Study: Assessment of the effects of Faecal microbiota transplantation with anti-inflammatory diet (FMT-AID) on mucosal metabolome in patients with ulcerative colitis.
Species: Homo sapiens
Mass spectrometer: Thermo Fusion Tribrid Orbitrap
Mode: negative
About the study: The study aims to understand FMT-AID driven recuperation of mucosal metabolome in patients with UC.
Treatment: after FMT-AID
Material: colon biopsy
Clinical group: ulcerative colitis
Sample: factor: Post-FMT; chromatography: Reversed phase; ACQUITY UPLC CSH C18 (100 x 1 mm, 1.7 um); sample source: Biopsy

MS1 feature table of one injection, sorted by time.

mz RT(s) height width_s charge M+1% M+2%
434.305 682 5.2e4 8 - - -
682.473 682 5.1e4 22 1 47 -
613.517 682 4.0e4 24 1 46 -
116.930 682 3.8e4 24 - - -
408.216 682 3.6e4 85 - - -
100.935 682 3.0e4 41 - - -
401.247 682 2.7e4 75 - - -
397.228 682 2.7e4 136 - - -
531.274 682 2.6e4 78 - - -
325.173 682 2.5e4 39 - - -
309.102 682 2.4e4 102 - - -
810.567 682 2.2e4 41 - - -
798.440 682 1.9e4 19 - - -
840.450 682 1.8e4 14 - - -
291.164 682 1.8e4 64 - - -
808.513 682 1.7e4 40 - - -
188.986 682 1.7e4 45 - - -
572.502 682 1.5e4 36 - - -
381.232 682 1.1e4 20 - - -
590.493 682 1.1e4 12 - - -
309.280 684 7.9e4 14 1 19 -
436.299 684 4.7e4 7 - - -
115.918 684 3.7e4 27 - - -
384.255 684 3.3e4 46 - - -
375.231 684 3.1e4 129 - - -
116.930 684 2.9e4 27 - - -
132.900 684 2.8e4 29 - - -
311.158 684 2.3e4 138 - - -
299.031 684 2.1e4 40 - - -
339.188 684 1.8e4 59 - - -
450.272 684 1.8e4 65 - - -
134.897 684 1.2e4 17 - - -
504.272 685 2.0e5 8 - - -
536.210 685 7.7e4 8 - - -
327.291 685 1.8e4 8 - - -
263.166 685 1.5e4 38 - - -
267.144 685 1.5e4 66 - - -
260.032 685 1.3e4 19 - - -
390.315 687 1.9e5 10 1 22 34
401.143 687 1.4e5 7 - - -
